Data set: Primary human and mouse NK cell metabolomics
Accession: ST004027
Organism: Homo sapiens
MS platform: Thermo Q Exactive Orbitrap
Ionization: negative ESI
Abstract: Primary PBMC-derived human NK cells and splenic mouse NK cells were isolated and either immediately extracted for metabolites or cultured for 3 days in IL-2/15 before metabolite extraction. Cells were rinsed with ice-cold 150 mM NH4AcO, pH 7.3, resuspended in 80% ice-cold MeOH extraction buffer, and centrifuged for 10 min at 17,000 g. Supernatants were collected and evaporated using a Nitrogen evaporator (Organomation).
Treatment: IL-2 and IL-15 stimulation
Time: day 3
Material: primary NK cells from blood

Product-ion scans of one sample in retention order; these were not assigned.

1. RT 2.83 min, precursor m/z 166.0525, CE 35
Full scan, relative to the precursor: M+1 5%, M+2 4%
79.9557[3] 81.9515[39] 82.9594[2] 108.0440[11]
121.0516[4] 122.0594[41] 132.8661[41] 138.0542[19]
150.0542[100] 166.0492[26]

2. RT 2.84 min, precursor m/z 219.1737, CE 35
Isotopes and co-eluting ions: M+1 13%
88.0386[2] 89.0422[1] 98.1218[1] 144.9174[1]
146.0804[1] 147.0840[2] 149.1232[1] 189.9250[1]
219.1740[100]

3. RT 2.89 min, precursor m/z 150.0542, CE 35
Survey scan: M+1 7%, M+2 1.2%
63.9938[36] 66.9778[37] 67.0745[38] 79.9559[49]
122.0358[100]

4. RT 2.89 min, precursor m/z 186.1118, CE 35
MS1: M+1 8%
79.9696[2] 97.0640[7] 123.0803[2] 125.0955[100]
142.1218[4] 186.1120[69]

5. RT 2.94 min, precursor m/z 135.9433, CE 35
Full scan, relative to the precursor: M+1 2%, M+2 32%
82.9591[8] 109.9403[100] 135.9433[71]

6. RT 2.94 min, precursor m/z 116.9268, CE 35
55.9600[1] 59.0121[3] 60.9867[1] 71.0488[1]
73.0279[7] 99.9242[21] 116.9267[100]

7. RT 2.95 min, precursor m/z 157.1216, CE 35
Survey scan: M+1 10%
65.9293[2] 66.0395[3] 90.9697[13] 99.9592[3]
113.0590[15] 130.0393[3] 157.1217[100]

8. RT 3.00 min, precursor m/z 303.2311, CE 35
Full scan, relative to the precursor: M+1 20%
67.0741[24] 100.8726[22] 106.8915[27] 121.8589[24]
137.1806[25] 168.9079[27] 236.2390[26] 303.2311[100]

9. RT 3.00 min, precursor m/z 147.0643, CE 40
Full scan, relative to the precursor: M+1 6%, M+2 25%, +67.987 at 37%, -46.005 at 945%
61.9867[32] 68.9939[19] 71.0485[44] 85.0279[15]
87.0072[18] 147.0647[100]

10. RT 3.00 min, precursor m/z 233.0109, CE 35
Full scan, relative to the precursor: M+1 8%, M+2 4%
79.9557[12] 96.9587[4] 138.0305[8] 153.0540[100]
202.9999[3] 214.9118[3] 233.0113[15]

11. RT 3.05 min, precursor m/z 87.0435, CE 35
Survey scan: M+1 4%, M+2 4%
53.0045[2] 53.0965[2] 53.5420[2] 55.8014[2]
59.6789[2] 77.7224[3] 87.0435[100]

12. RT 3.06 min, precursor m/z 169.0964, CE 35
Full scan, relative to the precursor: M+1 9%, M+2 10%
55.9225[2] 71.0120[6] 81.9516[4] 88.0156[3]
109.0469[6] 122.0594[4] 123.0629[29] 125.0955[3]
138.0540[3] 139.0573[17] 150.9863[14] 151.0578[100]
167.0537[20] 169.0966[96]

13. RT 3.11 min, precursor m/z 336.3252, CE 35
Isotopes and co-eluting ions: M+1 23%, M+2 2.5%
58.0280[6] 209.9569[3] 266.8515[3] 298.1341[3]
336.3256[100]

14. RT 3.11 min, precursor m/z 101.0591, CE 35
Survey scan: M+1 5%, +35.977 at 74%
51.8532[1] 54.2528[1] 56.9941[3] 61.4635[1]
63.6683[2] 74.9922[3] 78.7609[2] 101.0591[100]

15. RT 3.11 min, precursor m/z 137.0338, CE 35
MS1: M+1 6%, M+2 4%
79.9556[3] 80.9635[5] 93.0442[100] 137.0339[28]

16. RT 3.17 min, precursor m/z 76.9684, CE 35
59.9656[1] 76.9684[100]

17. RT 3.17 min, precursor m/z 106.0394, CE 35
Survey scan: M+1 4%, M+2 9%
51.0721[3] 64.0176[7] 65.0128[13] 106.0393[100]

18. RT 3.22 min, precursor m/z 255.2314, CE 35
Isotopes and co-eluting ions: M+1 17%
166.0524[1] 230.9966[1] 255.2315[100]

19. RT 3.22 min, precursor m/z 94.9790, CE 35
76.9684[100] 94.9790[50]

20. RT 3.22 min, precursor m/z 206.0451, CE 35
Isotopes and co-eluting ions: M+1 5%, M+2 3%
79.9555[9] 166.0527[100]

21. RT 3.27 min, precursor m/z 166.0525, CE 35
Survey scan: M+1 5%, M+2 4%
67.9506[3] 79.9556[4] 81.9514[68] 81.9595[11]
82.9589[6] 82.9670[3] 88.1080[3] 108.0432[9]
110.0224[4] 121.0515[4] 122.0593[43] 122.1265[4]
138.0543[19] 150.0542[100] 150.9494[3] 166.0496[26]

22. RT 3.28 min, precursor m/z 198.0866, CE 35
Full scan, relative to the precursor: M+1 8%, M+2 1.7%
58.0282[13] 72.0077[4] 83.0234[6] 84.0438[4]
98.0233[14] 99.0183[7] 113.0339[44] 125.0337[12]
127.0496[49] 139.0495[100] 155.0811[4] 181.0594[3]
193.0545[2] 198.0867[11]

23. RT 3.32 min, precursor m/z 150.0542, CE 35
59.9466[32] 79.9555[37] 105.8683[32] 122.0355[100]

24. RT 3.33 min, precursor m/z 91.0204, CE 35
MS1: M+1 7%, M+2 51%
74.9891[100] 75.9605[11] 91.0205[17]

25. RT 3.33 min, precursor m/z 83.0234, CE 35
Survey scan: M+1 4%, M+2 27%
53.2301[2] 58.4641[2] 63.4765[2] 71.3865[2]
83.0234[100]

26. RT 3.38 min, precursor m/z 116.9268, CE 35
73.0278[8] 87.0432[1] 90.9693[2] 99.9241[19]
116.9267[100]

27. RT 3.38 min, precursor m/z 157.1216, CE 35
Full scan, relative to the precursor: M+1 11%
50.9525[2] 90.9695[8] 95.0491[2] 98.8545[2]
113.0593[13] 113.0953[2] 113.8559[2] 130.0397[2]
132.8841[2] 134.9716[3] 157.1217[100]

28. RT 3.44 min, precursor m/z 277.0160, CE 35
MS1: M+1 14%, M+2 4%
93.0329[100] 277.0159[13]

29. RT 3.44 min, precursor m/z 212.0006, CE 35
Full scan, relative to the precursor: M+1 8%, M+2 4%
63.9608[3] 64.9687[5] 79.9557[100] 80.9635[69]
92.0488[7] 96.9447[2] 132.0438[27] 148.1115[3]
212.0007[50]

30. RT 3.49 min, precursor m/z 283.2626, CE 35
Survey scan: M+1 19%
61.9865[2] 261.0632[1] 283.2627[100]

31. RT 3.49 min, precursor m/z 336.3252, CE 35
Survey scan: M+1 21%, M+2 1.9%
58.0281[6] 120.8920[3] 131.9591[3] 160.7992[3]
304.9095[4] 336.3259[100]

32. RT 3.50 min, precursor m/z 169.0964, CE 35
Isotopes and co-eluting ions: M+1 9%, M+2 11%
71.0121[8] 72.8982[3] 81.9517[5] 125.0957[3]
169.0966[100]

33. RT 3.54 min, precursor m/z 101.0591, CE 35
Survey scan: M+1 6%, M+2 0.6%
51.9850[1] 54.9274[2] 56.9942[2] 60.9916[2]
67.0079[2] 74.9921[2] 101.0591[100]

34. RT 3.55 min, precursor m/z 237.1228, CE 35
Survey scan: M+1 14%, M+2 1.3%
85.9636[2] 112.9577[2] 137.0698[2] 148.8215[2]
193.1326[16] 221.8427[2] 237.1230[100]

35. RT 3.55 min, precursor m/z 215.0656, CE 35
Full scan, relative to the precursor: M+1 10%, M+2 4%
84.0117[4] 84.0439[10] 86.0233[41] 88.0389[5]
112.9066[4] 153.0648[23] 166.0527[100] 171.0757[33]

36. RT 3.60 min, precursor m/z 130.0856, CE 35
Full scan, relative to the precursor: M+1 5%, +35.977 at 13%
83.9727[3] 88.0388[53] 112.0526[3] 126.1326[3]
130.0856[100]

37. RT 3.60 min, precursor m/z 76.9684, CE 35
75.9606[6] 76.9684[100]

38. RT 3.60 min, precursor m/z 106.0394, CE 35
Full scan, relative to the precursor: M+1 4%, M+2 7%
52.9270[3] 64.0176[9] 65.0128[11] 87.9017[3]
101.0785[3] 106.0394[100]

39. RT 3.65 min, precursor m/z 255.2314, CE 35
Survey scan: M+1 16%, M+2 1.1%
59.0044[1] 166.0522[1] 255.2316[100]

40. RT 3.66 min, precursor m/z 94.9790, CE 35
76.9684[100] 94.9790[50]

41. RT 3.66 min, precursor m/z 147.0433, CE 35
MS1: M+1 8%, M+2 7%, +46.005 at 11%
61.9867[100] 74.9794[41] 133.8652[46] 147.0432[86]

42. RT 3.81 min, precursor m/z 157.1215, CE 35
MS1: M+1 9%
59.0121[2] 90.9696[6] 103.9833[2] 113.0594[17]
113.0706[4] 113.0958[3] 157.1217[100]

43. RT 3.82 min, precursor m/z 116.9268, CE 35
59.0124[2] 71.0486[2] 73.0279[8] 99.9241[19]
116.9267[100]

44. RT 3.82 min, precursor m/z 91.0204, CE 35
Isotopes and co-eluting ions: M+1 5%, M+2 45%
74.9891[100] 75.9605[7] 91.0204[18]

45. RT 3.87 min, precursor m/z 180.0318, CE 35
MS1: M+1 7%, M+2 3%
72.9912[35] 78.9616[28] 79.9557[44] 83.0797[28]
92.9562[29] 96.9584[97] 135.0431[100] 163.0379[91]

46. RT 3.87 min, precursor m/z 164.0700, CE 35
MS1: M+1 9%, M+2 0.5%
72.0075[30] 103.0536[8] 119.0486[5] 147.0434[100]
164.0700[51]

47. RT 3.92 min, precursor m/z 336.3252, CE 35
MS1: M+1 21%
58.0282[6] 133.1403[3] 166.8244[3] 202.1499[3]
227.0754[3] 242.8303[3] 277.8596[3] 336.3258[100]

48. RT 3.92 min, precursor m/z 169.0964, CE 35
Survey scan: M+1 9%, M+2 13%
54.9655[2] 71.0120[5] 81.9514[5] 82.0281[4]
169.0966[100]

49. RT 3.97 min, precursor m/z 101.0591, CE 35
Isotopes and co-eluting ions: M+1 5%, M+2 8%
56.9943[2] 60.9916[2] 71.0121[2] 101.0591[100]

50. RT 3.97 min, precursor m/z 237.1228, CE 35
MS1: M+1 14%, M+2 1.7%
69.1025[1] 95.9498[2] 147.0439[2] 148.0465[3]
161.8376[1] 165.0733[5] 169.9533[2] 193.1331[18]
201.9028[2] 237.1231[100]

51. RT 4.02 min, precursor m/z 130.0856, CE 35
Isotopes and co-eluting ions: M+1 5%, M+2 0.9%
65.0130[2] 80.9230[1] 88.0386[21] 114.9511[1]
130.0856[100]

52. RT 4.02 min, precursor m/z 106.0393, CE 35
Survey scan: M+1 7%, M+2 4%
63.9607[3] 64.0178[7] 65.0128[16] 106.0394[100]

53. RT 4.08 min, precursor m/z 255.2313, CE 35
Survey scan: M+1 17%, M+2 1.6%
96.9041[1] 202.1917[1] 255.2314[100]

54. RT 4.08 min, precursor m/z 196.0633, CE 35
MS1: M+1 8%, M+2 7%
65.0222[4] 68.8800[4] 72.0074[7] 79.9556[22]
152.0372[7] 177.8937[13] 190.9720[5] 196.0632[100]

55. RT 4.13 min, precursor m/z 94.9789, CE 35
76.9684[100] 94.9790[50]

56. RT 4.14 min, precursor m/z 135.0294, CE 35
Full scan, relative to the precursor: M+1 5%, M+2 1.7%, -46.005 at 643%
65.0130[1] 90.9218[1] 92.0238[55] 135.0295[100]

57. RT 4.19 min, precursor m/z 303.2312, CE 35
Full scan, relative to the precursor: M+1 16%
76.9885[29] 157.0116[49] 283.2401[37] 303.2315[100]

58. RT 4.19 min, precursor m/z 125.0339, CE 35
63.9257[16] 77.0737[18] 125.0342[100]

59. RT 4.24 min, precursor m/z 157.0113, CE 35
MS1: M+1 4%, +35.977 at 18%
90.9698[2] 113.0590[7] 113.0707[1] 129.0537[1]
130.0398[1] 134.0216[62] 157.0115[100]

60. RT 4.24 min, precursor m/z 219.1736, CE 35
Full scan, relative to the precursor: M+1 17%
53.0155[1] 157.0753[11] 219.1739[100]
